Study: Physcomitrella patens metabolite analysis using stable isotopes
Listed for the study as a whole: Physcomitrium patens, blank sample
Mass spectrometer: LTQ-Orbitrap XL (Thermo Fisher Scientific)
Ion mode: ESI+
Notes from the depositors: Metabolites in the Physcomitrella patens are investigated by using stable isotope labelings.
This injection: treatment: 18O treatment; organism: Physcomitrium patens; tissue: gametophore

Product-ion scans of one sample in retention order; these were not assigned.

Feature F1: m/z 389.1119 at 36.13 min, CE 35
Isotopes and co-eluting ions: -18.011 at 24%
+++ (20-100%): 296.8990
++ (5-20%): 370.9947 149.1033 223.1627 166.7965
+ (0-5%): 281.0619 325.1385

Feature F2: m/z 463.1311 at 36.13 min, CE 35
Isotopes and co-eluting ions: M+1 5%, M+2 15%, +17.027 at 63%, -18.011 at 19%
+++ (20-100%): 444.9083 421.9250 371.2488
++ (5-20%): 427.0457 439.6847 399.4283 207.0203 223.0492 409.8234 442.5429 445.8694 416.9420 429.0296 194.2454 322.3901 209.0119 149.1932 423.7790 208.1081 435.1892
+ (0-5%): 195.1472 303.8229 325.3671 193.1575 362.9133 324.0095 213.1530 459.5628

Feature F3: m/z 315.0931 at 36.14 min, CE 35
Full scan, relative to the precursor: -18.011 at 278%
+++ (20-100%): 297.1436
++ (5-20%): 274.0405 223.1477 279.2002 273.1739
+ (0-5%): 298.2135 298.9711 305.8351 286.9101 255.2533 242.7856 135.1797 217.0393 185.2345 126.1599 290.9062

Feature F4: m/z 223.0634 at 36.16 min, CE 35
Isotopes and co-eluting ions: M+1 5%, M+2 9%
+++ (20-100%): 207.0328 208.1095
++ (5-20%): 209.0832
+ (0-5%): 183.0372

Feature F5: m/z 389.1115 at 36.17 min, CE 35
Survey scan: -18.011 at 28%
+++ (20-100%): 296.9323
++ (5-20%): 371.0126 149.0964 166.9232 223.1180
+ (0-5%): 281.1748

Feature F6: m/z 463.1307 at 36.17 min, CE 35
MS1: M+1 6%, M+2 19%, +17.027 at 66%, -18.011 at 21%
+++ (20-100%): 445.1866 421.9491 444.4511 371.1488 442.4556
++ (5-20%): 296.6949 446.4571 427.0952 399.3348 428.9918 416.3005 269.7997 166.8799 341.2794 375.1715 417.3068 223.1334 432.3388 207.0016 439.7837
+ (0-5%): 431.2484 447.1842 247.8018 194.1983 307.3291 448.1782 186.1523 208.2200

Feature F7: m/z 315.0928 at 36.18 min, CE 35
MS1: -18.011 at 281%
+++ (20-100%): 297.2369 273.7709
++ (5-20%): 305.7599 298.6898 272.7740 268.7827 279.1522 196.8198 223.2585 207.1151 283.2771 245.1041 243.3078
+ (0-5%): 241.1601 190.0069 291.7092 286.8201 239.1626 303.0579 198.9762 211.2427 158.1910 221.1416 257.1624 182.9475 203.2411

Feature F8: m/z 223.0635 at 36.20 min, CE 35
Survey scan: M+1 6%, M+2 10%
+++ (20-100%): 207.0672
++ (5-20%): 208.0839 209.0811
+ (0-5%): 182.9336 210.0273

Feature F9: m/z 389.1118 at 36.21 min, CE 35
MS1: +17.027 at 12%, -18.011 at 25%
+++ (20-100%): 296.9083
++ (5-20%): 371.1509 149.0524 166.7974
+ (0-5%): 223.0956 133.0960 281.0129 370.4516 325.0642

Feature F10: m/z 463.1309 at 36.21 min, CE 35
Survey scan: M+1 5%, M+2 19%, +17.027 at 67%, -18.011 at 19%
+++ (20-100%): 444.8940 421.7471
++ (5-20%): 370.9140 427.1487 445.7596 453.5444 410.1884 296.9393 149.1635 422.4018 281.0481 391.1928
+ (0-5%): 193.1797 443.2877 433.7096 194.1656 167.0772 168.1908 150.9217 195.1080 208.1982 428.2354 209.1563 154.9900 207.1249 377.2664 439.7485 252.2317

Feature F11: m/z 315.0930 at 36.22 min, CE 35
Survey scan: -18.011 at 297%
+++ (20-100%): 296.9919 273.9854
++ (5-20%): 273.1998 269.3278 270.2780 245.1441
+ (0-5%): 287.3393 251.9907 279.1052 241.1501 143.8165 254.9840 305.9921 251.1617 235.2490 203.1871 212.9392 298.1255 230.9882 271.8098 271.1981 240.2537 275.9547

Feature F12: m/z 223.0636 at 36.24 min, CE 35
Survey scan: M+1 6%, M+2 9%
+++ (20-100%): 207.0682 208.1386
++ (5-20%): 209.0628
+ (0-5%): 183.0134

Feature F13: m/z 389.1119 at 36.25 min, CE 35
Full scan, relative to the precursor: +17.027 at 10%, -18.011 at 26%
+++ (20-100%): 296.9221
++ (5-20%): 371.2552 149.0762 166.8572 223.1346
+ (0-5%): 281.2014 133.1261

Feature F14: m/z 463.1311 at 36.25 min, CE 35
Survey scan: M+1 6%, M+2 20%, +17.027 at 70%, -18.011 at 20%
+++ (20-100%): 444.8273
++ (5-20%): 422.2335 421.4931 370.9199 297.0553 426.6984 427.3984
+ (0-5%): 454.2176 432.0237 377.1456 149.1902 399.4092 440.0608 193.9047 429.1764 401.7715 235.9444 381.0439 417.2767 326.8433

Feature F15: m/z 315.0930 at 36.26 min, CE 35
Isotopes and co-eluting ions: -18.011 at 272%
+++ (20-100%): 297.0391 273.9449
++ (5-20%): 269.2973 296.2882 278.8946 223.2340 298.2200
+ (0-5%): 283.3421 291.6974 265.2070 203.0935 255.1678 298.9581 252.1862

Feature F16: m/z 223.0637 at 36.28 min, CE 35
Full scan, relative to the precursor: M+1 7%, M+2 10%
+++ (20-100%): 207.0689 208.1454
++ (5-20%): 209.0628
+ (0-5%): 183.0240

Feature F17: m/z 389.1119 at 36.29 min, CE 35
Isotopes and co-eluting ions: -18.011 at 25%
+++ (20-100%): 297.0399
++ (5-20%): 149.0792 370.6914 371.3181 166.8219 223.1997
+ (0-5%): 281.1177 133.1006

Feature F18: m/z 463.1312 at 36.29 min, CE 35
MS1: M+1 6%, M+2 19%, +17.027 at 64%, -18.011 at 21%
+++ (20-100%): 444.8492 422.2763
++ (5-20%): 445.8843 370.9217 442.2104 296.9194 208.1278 399.0110 417.1041 425.3618 207.1096 426.9989 223.0567 366.0267 400.2342 446.5477 241.0565
+ (0-5%): 229.1649 409.6765 405.3664 429.0984 187.9939 401.2381 195.0204 398.2132 438.3798 328.3205 279.3154

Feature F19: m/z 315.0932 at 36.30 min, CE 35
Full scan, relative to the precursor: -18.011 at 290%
+++ (20-100%): 297.0649 273.8404
++ (5-20%): 268.9875 296.3057 287.1350
+ (0-5%): 298.0315 222.9828 251.1981 291.9008 254.2922 216.1418 177.1835 306.9762 285.1880

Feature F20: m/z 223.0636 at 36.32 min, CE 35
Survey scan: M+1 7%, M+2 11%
+++ (20-100%): 207.1065
++ (5-20%): 208.1626 209.0674 183.1296

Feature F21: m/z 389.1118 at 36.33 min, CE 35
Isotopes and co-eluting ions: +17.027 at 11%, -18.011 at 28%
+++ (20-100%): 297.0257
++ (5-20%): 370.9253 149.0952 223.1867
+ (0-5%): 281.2577 325.0007

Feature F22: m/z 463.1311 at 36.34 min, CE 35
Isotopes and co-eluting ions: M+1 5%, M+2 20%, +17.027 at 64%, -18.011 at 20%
+++ (20-100%): 444.8299 422.1226 427.0896 445.6548
++ (5-20%): 399.8372 404.0289 167.0000 371.1130 296.9910 443.6709 451.2791 223.2532 439.0948 425.1812 416.1111 418.1854 418.9557 281.2782 413.0957 417.4886 453.4494 193.1269 439.9793 381.0773 311.7250 387.0702 389.2265 343.3550

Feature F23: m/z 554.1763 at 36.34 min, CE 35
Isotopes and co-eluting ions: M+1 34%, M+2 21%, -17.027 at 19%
+++ (20-100%): 371.1315 536.3101 518.8243 535.6210
++ (5-20%): 537.0005 517.9896 370.4113 355.1466 522.2748 509.3173 512.8013
+ (0-5%): 496.3703 485.0597 507.5367 482.0510 315.1671 305.1151 508.1874 515.9438 365.4371

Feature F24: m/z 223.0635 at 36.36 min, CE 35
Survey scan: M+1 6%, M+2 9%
+++ (20-100%): 207.0978
++ (5-20%): 208.0867 209.0378 183.1027
+ (0-5%): 210.0869

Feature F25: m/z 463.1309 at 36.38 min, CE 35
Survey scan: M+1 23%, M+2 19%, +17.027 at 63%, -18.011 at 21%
+++ (20-100%): 445.1277 421.9176 444.4130 371.0660
++ (5-20%): 296.9393 223.2670 399.1478 438.8521 437.4190 149.1470
+ (0-5%): 418.1586 281.1086 364.2830 365.4333 429.1064 341.2006 453.9999 460.1646 225.0627 381.0792 248.0466 207.0141 369.0890 343.0924 227.0115 447.9596 337.0460 165.1804

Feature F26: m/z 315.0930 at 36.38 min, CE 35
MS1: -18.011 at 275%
+++ (20-100%): 297.1254 273.7960
++ (5-20%): 269.1569 252.1031 298.1811 223.1494 187.2085 240.2786 301.2108 278.1745 225.0576
+ (0-5%): 257.1801 287.2497 298.9518 237.2018 291.3044 167.2086 249.7759 266.2913 137.1686 216.2600 310.7346 255.7644 283.1773 244.2148 185.1284

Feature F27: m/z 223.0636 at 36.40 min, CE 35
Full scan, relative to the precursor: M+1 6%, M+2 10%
+++ (20-100%): 207.0803
++ (5-20%): 208.0276 209.0709 183.0821

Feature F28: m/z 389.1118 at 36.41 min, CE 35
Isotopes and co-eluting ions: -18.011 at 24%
+++ (20-100%): 296.9449 370.9314
++ (5-20%): 149.1439 223.1847 166.8087
+ (0-5%): 281.1711 132.9665

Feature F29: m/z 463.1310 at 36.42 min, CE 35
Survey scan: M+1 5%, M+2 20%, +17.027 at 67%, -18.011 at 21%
+++ (20-100%): 444.9137 421.8664
++ (5-20%): 371.1266 417.0678 427.2980 442.4928 281.2044 297.2458 446.0070 351.1574 392.2027 227.1819 447.7537 385.0020 409.9562 439.5058 223.2743 209.1061 149.0490 250.9490
+ (0-5%): 207.2153 381.0120 459.6791 181.1475 403.3758 455.5472 435.2134 273.2046

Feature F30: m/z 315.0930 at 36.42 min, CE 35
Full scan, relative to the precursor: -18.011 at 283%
+++ (20-100%): 296.8691
++ (5-20%): 273.9811 269.2387 279.1245 223.2023
+ (0-5%): 297.7915 273.2881 286.8330 187.0648 306.3089 208.9368 119.9295 203.2449 205.1660

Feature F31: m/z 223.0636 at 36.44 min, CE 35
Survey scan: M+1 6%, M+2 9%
+++ (20-100%): 207.0768 208.1472
++ (5-20%): 209.0497 183.0217

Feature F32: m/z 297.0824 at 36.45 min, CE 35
+++ (20-100%): 281.0891

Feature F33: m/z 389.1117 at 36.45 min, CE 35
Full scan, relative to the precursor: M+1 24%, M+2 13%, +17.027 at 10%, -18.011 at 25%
+++ (20-100%): 296.9102
++ (5-20%): 370.9112 149.1224 166.8959 223.1793
+ (0-5%): 281.1197 133.1093

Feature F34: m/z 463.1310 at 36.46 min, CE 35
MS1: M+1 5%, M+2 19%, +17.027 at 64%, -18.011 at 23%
+++ (20-100%): 444.9973 421.8362 370.9717
++ (5-20%): 223.2253 297.1192 445.9343 427.2320 428.9992 392.4841 439.1835 453.4530 349.2543
+ (0-5%): 439.9442 207.1061 400.1882 231.2079 208.2264 364.4210 226.9520 390.8103 176.8331 410.3742 448.0559 327.3455 398.4436 366.1925 335.2973 383.3084

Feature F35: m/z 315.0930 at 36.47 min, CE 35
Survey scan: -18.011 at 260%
+++ (20-100%): 296.9424 273.8707
++ (5-20%): 222.9860 269.2038
+ (0-5%): 298.0665 187.0829 278.1404 271.2087 231.7508 241.1182 170.1754 270.1570 254.1961 295.3054 247.2516

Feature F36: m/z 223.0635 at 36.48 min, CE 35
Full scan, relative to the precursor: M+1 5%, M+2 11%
+++ (20-100%): 207.1245
++ (5-20%): 208.0822 209.0331 182.9901
+ (0-5%): 163.1338

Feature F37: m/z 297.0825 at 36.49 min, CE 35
+++ (20-100%): 281.0854

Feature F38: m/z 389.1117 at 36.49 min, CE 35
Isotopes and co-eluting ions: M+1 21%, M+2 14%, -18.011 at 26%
+++ (20-100%): 296.9259
++ (5-20%): 371.0979 149.0477 166.8572 223.1299
+ (0-5%): 281.2089 347.8743

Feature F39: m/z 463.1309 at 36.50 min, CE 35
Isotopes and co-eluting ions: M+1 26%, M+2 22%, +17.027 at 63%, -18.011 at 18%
+++ (20-100%): 444.8654 422.0035
++ (5-20%): 370.9896 417.2609 440.1982 297.0597 193.8230 429.0885
+ (0-5%): 244.0714 439.2727 223.0021 220.1018 385.2115 167.1443 331.2815 334.8404 363.0766 426.9429 169.1083 401.3575 435.4803 346.7966 390.4246 416.1607 227.1262 232.8792 207.1008 210.2374

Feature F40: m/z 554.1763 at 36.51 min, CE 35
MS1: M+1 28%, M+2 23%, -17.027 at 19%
+++ (20-100%): 371.0864 535.5441 536.5118 512.9021 518.5273
++ (5-20%): 534.6927 508.2518 523.4711 519.2100 355.0353 469.1024 403.1779 437.1005 525.8619 524.0975 223.1998 540.0733 340.2019 411.2889
+ (0-5%): 334.6819 482.0938 500.3098 517.3114 489.1215 252.0862 422.0471 196.8505 429.0052

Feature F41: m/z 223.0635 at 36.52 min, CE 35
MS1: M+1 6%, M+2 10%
+++ (20-100%): 207.1060
++ (5-20%): 208.1196 209.0776 183.0075
+ (0-5%): 163.1071

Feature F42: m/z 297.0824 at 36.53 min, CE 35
+++ (20-100%): 281.0807

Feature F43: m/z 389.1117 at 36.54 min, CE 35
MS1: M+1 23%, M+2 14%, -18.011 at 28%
+++ (20-100%): 296.9729
++ (5-20%): 371.1775 149.0791 166.8813 222.9994
+ (0-5%): 370.3769 281.1697

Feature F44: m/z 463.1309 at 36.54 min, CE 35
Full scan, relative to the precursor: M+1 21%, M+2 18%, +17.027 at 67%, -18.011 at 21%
+++ (20-100%): 445.1157
++ (5-20%): 422.0458 427.2024 444.4741 370.8639 297.0207 398.9598 194.0104
+ (0-5%): 417.0995 223.0796 207.1110 241.2835 346.3225 440.1242 439.2418 400.1751 208.2500 446.5216 169.1639 406.1549 448.2768 286.9296 387.2848 454.2138 432.9853 387.9786 325.1780 429.0911

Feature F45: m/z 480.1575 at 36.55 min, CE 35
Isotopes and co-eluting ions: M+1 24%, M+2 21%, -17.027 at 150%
+++ (20-100%): 462.5256 438.8096 461.5060 444.2467
++ (5-20%): 434.6922 375.0419 442.2146 419.2397 445.0981 384.0722 354.4212 339.3740 262.2916 465.3499 370.9926 338.2946 157.0009 342.4196 305.2104 334.0541
+ (0-5%): 199.1969 382.2319 448.4282 265.1867 276.2018 451.9247 398.2223 236.0450

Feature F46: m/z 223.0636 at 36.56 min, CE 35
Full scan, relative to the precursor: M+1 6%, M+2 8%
+++ (20-100%): 207.1037
++ (5-20%): 208.1638 182.9892 209.0562
+ (0-5%): 163.2000

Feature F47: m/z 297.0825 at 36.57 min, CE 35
+++ (20-100%): 281.0883

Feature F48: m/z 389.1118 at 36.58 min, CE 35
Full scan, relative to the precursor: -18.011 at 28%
+++ (20-100%): 297.0981
++ (5-20%): 370.9367 149.1367 223.1363 166.8289
+ (0-5%): 281.1342 133.0994

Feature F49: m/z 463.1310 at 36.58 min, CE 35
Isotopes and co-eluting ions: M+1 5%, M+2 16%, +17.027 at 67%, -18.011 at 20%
+++ (20-100%): 444.8642 422.1183 370.9723 296.8900 445.5347 417.1298
++ (5-20%): 427.0809 453.9544 429.0912 399.1057 223.0600 446.9984 382.2227 439.7306 151.1772 416.3716 372.0130 381.2565 149.0863 167.0398 431.0255 428.1385 194.0953 208.1163 375.0136
+ (0-5%): 340.2016 400.1750 447.9950

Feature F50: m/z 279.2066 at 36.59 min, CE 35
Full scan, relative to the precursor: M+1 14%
+++ (20-100%): 219.2534 235.0681 193.0518 263.0636
++ (5-20%): 221.1631 223.2014 207.0975 253.0650 261.3095 201.2140
+ (0-5%): 209.1547 236.9688 204.9619 167.1819 163.0680 239.1611 225.0375

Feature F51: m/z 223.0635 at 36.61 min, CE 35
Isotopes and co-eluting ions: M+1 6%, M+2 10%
+++ (20-100%): 207.0832
++ (5-20%): 208.0859 209.0599 183.0091
